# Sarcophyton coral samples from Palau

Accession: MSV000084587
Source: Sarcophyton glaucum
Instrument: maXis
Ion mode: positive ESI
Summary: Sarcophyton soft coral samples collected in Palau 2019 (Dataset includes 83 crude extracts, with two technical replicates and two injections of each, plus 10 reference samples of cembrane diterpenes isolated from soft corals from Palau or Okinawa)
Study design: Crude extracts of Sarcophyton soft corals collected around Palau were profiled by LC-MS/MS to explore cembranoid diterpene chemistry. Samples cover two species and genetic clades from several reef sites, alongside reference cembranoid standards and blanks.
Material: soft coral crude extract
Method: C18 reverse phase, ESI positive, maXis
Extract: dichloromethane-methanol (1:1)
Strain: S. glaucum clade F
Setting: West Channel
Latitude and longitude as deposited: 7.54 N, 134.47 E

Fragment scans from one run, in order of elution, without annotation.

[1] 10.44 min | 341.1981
strong (>30%): 341.198
medium (5-30%): 339.180 339.128 209.061 123.013 211.076 281.085 293.103
weak (<5%): 165.029

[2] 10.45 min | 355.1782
strong (>30%): 355.178
medium (5-30%): 181.062 353.155 295.136 123.013 296.143 163.050 197.057 185.110 223.074 107.053 123.053 235.153 262.077 190.973 129.030

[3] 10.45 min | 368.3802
strong (>30%): 368.380
weak (<5%): 237.091 293.126 295.142 309.161 121.032 181.063 307.140 109.070 183.044 235.077 85.068 83.050 169.080 180.054 209.059 161.108

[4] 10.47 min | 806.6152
strong (>30%): 806.616
weak (<5%): 803.675 803.631 184.049 804.625 803.557

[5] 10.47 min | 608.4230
strong (>30%): 608.423
medium (5-30%): 351.182 353.198 355.216 605.415 133.073 606.459 606.425
weak (<5%): 437.194 323.136 195.093 605.291 235.080 169.077 352.193 123.050 340.312 605.343

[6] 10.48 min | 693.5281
strong (>30%): 693.529
weak (<5%): 411.265 690.503 691.531 691.464 438.288 412.271 123.014 436.284 161.108 440.272 437.283 628.511

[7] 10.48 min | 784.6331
strong (>30%): 276.255 586.556
medium (5-30%): 604.566 277.258 587.558 259.227 328.310 424.372 766.623 294.267 605.570 588.564 767.624 329.315 425.379
weak (<5%): 394.361 406.362 589.571

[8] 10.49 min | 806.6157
strong (>30%): 806.615
weak (<5%): 184.053

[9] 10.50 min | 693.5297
strong (>30%): 693.529
weak (<5%): 411.264 651.476 412.266 436.286 630.535 691.497 691.555 353.218

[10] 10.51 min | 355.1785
strong (>30%): 355.178
medium (5-30%): 223.074 129.034 181.061 295.132 135.052 253.133 353.204 133.037 130.033

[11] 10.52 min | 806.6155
strong (>30%): 806.615
weak (<5%): 184.054 804.630 376.316 803.569

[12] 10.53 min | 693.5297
strong (>30%): 693.530
weak (<5%): 411.264 438.295 630.543 691.512 439.300 691.457 412.268 690.510 651.486 374.296 631.542 152.039 181.061 376.319 354.234 691.357 353.227

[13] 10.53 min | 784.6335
strong (>30%): 276.256 586.555
medium (5-30%): 277.259 259.228 587.552 604.565 328.308 294.267 424.370 605.571 588.568 766.616 260.231 767.621 406.363 781.582 394.366 425.374

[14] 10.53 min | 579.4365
strong (>30%): 323.188 579.437
medium (5-30%): 324.191 325.199
weak (<5%): 577.423 341.198

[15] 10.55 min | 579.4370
strong (>30%): 323.188 579.436
medium (5-30%): 324.191 325.199
weak (<5%): 341.200

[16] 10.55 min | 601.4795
strong (>30%): 601.479
medium (5-30%): 541.455 599.464 345.229 542.456 599.530 343.214 346.234
weak (<5%): 285.205 301.208 347.196 145.074 599.264 151.050 185.113 203.083 173.111 209.062

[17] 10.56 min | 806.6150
strong (>30%): 806.616
medium (5-30%): 803.616
weak (<5%): 803.670 804.580 251.112 197.062 209.059 226.935 803.559 355.178 255.102 281.130 487.181 741.585 739.583 381.349 137.033 249.099

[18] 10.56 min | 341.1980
strong (>30%): 341.197
medium (5-30%): 339.183 181.062 177.064 200.183 209.060
weak (<5%): 256.111 95.052 223.083 97.034

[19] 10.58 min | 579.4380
strong (>30%): 579.436 323.187 325.201 324.193
medium (5-30%): 577.414 326.210 193.064
weak (<5%): 268.285 295.139 221.100 293.090 237.093 309.155 169.025 281.235 324.361 577.314 124.016

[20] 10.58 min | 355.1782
strong (>30%): 355.177
medium (5-30%): 353.184 353.158 123.017 295.133 209.060 173.073 179.080 181.060
weak (<5%): 265.118

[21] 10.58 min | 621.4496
strong (>30%): 337.167
medium (5-30%): 338.170 540.003 621.445 477.987 558.015 560.498 619.421
weak (<5%): 393.965 619.531 475.989 415.963 619.481 455.986 541.007 339.175 618.475 413.973

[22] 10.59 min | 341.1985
strong (>30%): 341.198
medium (5-30%): 339.182 209.059 183.044 181.062
weak (<5%): 253.128 255.109 254.130

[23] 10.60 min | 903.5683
strong (>30%): 625.266 903.567 538.255 626.269 565.244
medium (5-30%): 885.557 537.248 607.256 886.560 539.259 566.246 503.243 581.275 608.259 624.259 627.272 521.255 504.243

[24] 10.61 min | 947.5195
strong (>30%): 668.211 609.198 669.213 543.223 610.196 544.224 521.211 821.527
medium (5-30%): 670.211 611.196 581.199 545.222 627.207 822.526 947.532 823.531 565.201 582.201

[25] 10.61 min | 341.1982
strong (>30%): 341.200
medium (5-30%): 339.181 237.087 123.011 173.110 274.131
weak (<5%): 109.034 133.076 211.077

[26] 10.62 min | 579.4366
strong (>30%): 579.439 325.203
medium (5-30%): 323.187 326.205 324.192 327.216
weak (<5%): 577.290 577.405 181.062 282.267 577.348 326.240 133.077 577.245 307.138 135.051 196.077 576.400

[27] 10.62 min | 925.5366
strong (>30%): 646.228 560.225 587.215 647.232 629.224 588.219 630.230 648.227 543.222 561.226 603.242 631.221
medium (5-30%): 555.189 544.228 589.216 925.527 516.240 562.219

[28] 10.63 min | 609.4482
strong (>30%): 353.199 609.448
medium (5-30%): 354.202 607.436 253.180 355.213 607.300
weak (<5%): 281.176 299.186 211.129 157.080 107.056 131.057 145.074 310.298 183.098 254.182 282.269

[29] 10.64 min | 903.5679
strong (>30%): 903.570 625.266 538.254 565.242
medium (5-30%): 626.270 607.254 886.561 581.281 537.247 885.558 627.267 628.249 623.288 503.236 901.717 624.286 608.256 901.609

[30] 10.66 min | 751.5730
strong (>30%): 751.573
weak (<5%): 748.636 469.309 184.054 749.554 747.630 323.186 470.305 694.547 375.246 748.537 365.191 321.309 692.517 123.052 385.211 389.222 195.080

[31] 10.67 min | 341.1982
strong (>30%): 341.199
medium (5-30%): 339.182 209.063 193.065 181.063 251.147 182.064
weak (<5%): 285.180 303.143 93.031 153.069

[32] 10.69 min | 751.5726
strong (>30%): 751.574
weak (<5%): 748.633 695.547 469.306 694.544 184.054 324.194 182.057 470.311 747.626 749.630 347.209

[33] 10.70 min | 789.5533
strong (>30%): 789.553
medium (5-30%): 786.588 279.073 787.599 729.529 297.086 730.537
weak (<5%): 280.077 617.405 207.082 677.416 678.435 353.149 298.088 251.074 261.064 323.185 505.279

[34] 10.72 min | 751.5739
strong (>30%): 751.572
medium (5-30%): 694.543
weak (<5%): 748.637 695.544 469.309 749.551 747.631 749.630 182.059 748.561 470.314 438.296 630.543 696.549 706.556 151.122 179.046 184.058

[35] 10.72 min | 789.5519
strong (>30%): 789.552
medium (5-30%): 786.595 279.074 787.598 729.528 297.085 730.531
weak (<5%): 677.428 617.402 251.076 207.087 235.079 678.443 674.467 353.154 618.407 298.091 205.072

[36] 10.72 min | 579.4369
strong (>30%): 323.186
medium (5-30%): 324.189 579.445 577.393 577.360 577.298 576.423 576.494 123.013 121.076 209.064 101.040 282.273 410.356 237.094 119.058 277.122 281.229

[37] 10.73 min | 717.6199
strong (>30%): 352.312 416.313
medium (5-30%): 353.315 417.315 108.018 398.303 418.314
weak (<5%): 334.301 354.321 715.541 369.345 672.565

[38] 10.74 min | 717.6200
strong (>30%): 352.312 416.313
medium (5-30%): 353.317 108.017 417.315 398.302 418.317 354.319
weak (<5%): 334.300 715.583 90.004 323.190 399.304 369.344 109.021

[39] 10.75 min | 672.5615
strong (>30%): 352.312 416.312
medium (5-30%): 108.017 353.314 417.318 334.303 422.300 612.532 669.570
weak (<5%): 398.299 672.557 669.328 295.140 670.562 358.297 418.310 613.537 669.443

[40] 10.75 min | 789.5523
strong (>30%): 789.551
medium (5-30%): 279.074 786.592 787.605 729.534 297.086 677.422
weak (<5%): 730.533 353.156 251.078 261.059 617.405 233.066 298.089 280.078 618.400 405.249 425.209

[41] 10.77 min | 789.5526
strong (>30%): 789.551
medium (5-30%): 279.073 297.086 786.597 251.076 787.603 729.532 730.535
weak (<5%): 233.064 298.090 353.153 280.074 617.399 261.060 205.066 785.588 677.424 405.251

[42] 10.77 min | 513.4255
strong (>30%): 513.425
medium (5-30%): 283.248 256.251
weak (<5%): 356.382 237.093 284.252 209.060 123.014 197.061 357.378 511.249 511.405 181.061 510.259 211.079 221.092 193.064 265.126

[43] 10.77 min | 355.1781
strong (>30%): 355.177
medium (5-30%): 353.174 223.076 152.995 267.104 179.080
weak (<5%): 273.006 295.134 127.047

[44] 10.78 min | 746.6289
strong (>30%): 746.629 184.053
medium (5-30%): 182.057 743.599 744.603 375.243
weak (<5%): 383.358 183.060 165.067 744.530 743.400 185.054 609.450 316.185 123.014 215.159 329.144 109.073

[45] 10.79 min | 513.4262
strong (>30%): 513.426
medium (5-30%): 256.248 283.252 257.251 356.383 237.093 295.139 311.277 253.128
weak (<5%): 123.013 274.266 297.119 197.062 254.233 181.064 135.092 183.040 337.160

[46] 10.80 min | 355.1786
strong (>30%): 355.177
medium (5-30%): 261.130 353.147 223.072 177.102 181.058 183.040 267.102 138.038 209.060

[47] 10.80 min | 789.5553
strong (>30%): 789.556 279.072
medium (5-30%): 297.085 786.603 787.595 787.636 729.525
weak (<5%): 233.065 617.400 251.079 677.429 280.073 730.537 353.152 205.064 298.095 678.445 207.086

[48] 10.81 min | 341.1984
strong (>30%): 341.199 339.186
medium (5-30%): 209.058 339.338 339.136 181.066 107.054 74.062
weak (<5%): 143.042 123.017 165.024 163.008

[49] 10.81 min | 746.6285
strong (>30%): 746.630
medium (5-30%): 184.053 182.057 743.598 744.593 375.244
weak (<5%): 369.349 607.546 383.359 347.253 183.062 604.524 185.056 187.133 376.241 311.132 136.994 161.109

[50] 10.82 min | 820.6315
strong (>30%): 820.631
weak (<5%): 759.526 818.614 817.675 760.550 817.571 146.957 635.548 753.532 496.316

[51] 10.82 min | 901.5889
strong (>30%): 591.260 592.263 623.288
medium (5-30%): 901.589 869.562 563.264 624.291 531.239 593.265 870.566 559.231 622.286
weak (<5%): 628.239 532.239 560.236 564.265 625.269 609.257

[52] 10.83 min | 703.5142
strong (>30%): 703.514
medium (5-30%): 591.388
weak (<5%): 592.392 479.256 322.155 701.564 304.145 286.130 350.153 367.128 700.551 201.145 255.196 97.068 434.283 409.378 462.277 323.162

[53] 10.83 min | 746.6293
strong (>30%): 746.630
medium (5-30%): 184.052 182.058 743.604 375.241 744.606
weak (<5%): 607.547 376.243 383.363 369.345 185.057 490.391 604.534 744.530 395.359 107.057 608.549 163.124

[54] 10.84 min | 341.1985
strong (>30%): 341.198
medium (5-30%): 339.180
weak (<5%): 137.030 205.070

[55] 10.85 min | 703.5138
strong (>30%): 703.514
medium (5-30%): 591.386 592.390 479.259
weak (<5%): 593.393 322.151 461.245 304.144 480.266 409.378 350.149 701.560 462.281 161.109 701.435 286.133 135.089

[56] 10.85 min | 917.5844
strong (>30%): 551.263 917.583 552.269 639.280
medium (5-30%): 640.284 553.272 830.574 607.259 638.273 831.567 641.290
weak (<5%): 579.258 608.267 885.557 554.278 606.253 580.265 886.564

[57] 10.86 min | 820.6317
strong (>30%): 820.630
medium (5-30%): 818.600 759.530
weak (<5%): 760.532 817.689 817.596 184.050 613.557 348.134 818.713 181.027 496.320 349.152 147.093 309.129 729.542 243.162 635.538

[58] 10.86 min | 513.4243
strong (>30%): 513.424 283.251 256.249
medium (5-30%): 511.287 356.377 123.012 181.062 179.047 511.256 357.385 510.571 209.061 255.218 284.253 169.030 237.129 233.103 281.123

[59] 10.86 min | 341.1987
strong (>30%): 341.198
medium (5-30%): 339.179 209.059 296.321 181.060 197.071
weak (<5%): 123.015 281.091 225.057

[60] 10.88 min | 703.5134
strong (>30%): 703.513
medium (5-30%): 591.386 592.390
weak (<5%): 479.257 593.390 480.259 350.150 434.291 322.154 97.069 286.130 701.548 255.197 304.144 461.249 701.426 367.130 175.126

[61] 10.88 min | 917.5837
strong (>30%): 551.263 917.583 639.281 552.267
medium (5-30%): 640.284 553.276 830.572 831.586 607.245 554.278 579.260
weak (<5%): 641.280 885.557 638.276 832.580 915.736 608.255 580.259

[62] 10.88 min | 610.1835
strong (>30%): 355.059 239.078 284.995 299.050
medium (5-30%): 356.061 608.668 167.033 221.068 285.998 357.059 281.040 608.497 266.988 149.021 240.076 607.466 418.987 607.320

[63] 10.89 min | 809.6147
strong (>30%): 809.615
weak (<5%): 527.350 807.624 209.060 806.674 740.569 226.937 583.249 99.012 245.099 807.680 806.564 528.345 807.543

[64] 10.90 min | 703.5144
strong (>30%): 703.514
medium (5-30%): 591.386
weak (<5%): 592.391 479.255 701.547 701.596 480.267 203.159 462.282 350.146 158.942 286.133 593.389 495.266 215.161 147.091 700.637 226.934

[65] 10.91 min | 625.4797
strong (>30%): 309.207 622.028
medium (5-30%): 310.210 623.035 565.455 369.231 566.457 625.481 540.005
weak (<5%): 279.218 477.984 311.208 623.381 623.489

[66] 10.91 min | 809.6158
strong (>30%): 809.615
weak (<5%): 527.351 743.582 807.706 806.615 383.356 345.305 741.579 753.582 217.104 555.235 505.237 529.242 365.194 745.618 245.093 277.163

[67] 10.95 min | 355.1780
strong (>30%): 355.179
medium (5-30%): 353.149 353.181 123.016 181.063 223.078 288.162 311.333 149.073 155.113 235.077 300.004 151.063 135.051 184.021 191.079

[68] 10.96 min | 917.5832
strong (>30%): 917.583 639.282 885.556 579.260 640.285 886.560 607.255
medium (5-30%): 580.263 565.244 552.272 799.554 608.256 606.247 503.241 887.566 641.288 521.253 800.559

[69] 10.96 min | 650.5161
strong (>30%): 650.514 586.515
medium (5-30%): 394.269 330.265 587.519 395.266 647.435
weak (<5%): 588.516 647.509 331.268 332.284 349.189 648.430 221.098 648.509 648.735 347.181 169.048

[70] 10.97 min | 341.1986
strong (>30%): 341.198
medium (5-30%): 339.183 253.122 209.059 169.025 265.087 251.103 99.012

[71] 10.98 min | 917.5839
strong (>30%): 917.584 639.282 885.557 579.259 640.284
medium (5-30%): 607.253 886.560 580.264 565.244 552.272 608.258 503.241 799.556 606.248 887.563 521.252 641.289 581.269

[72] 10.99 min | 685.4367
strong (>30%): 685.437
weak (<5%): 683.609

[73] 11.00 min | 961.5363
strong (>30%): 623.212 682.225 651.207 624.215 579.222 683.229 652.212
medium (5-30%): 580.223 684.229 625.211 653.206 961.536 581.221 685.227 626.210
weak (<5%): 654.206 582.221 547.192

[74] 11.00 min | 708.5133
strong (>30%): 551.326 607.391 663.453 495.262 608.395 664.458 552.329
medium (5-30%): 496.266 439.198 665.458 609.397 553.331
weak (<5%): 440.196 497.269 708.514 383.138
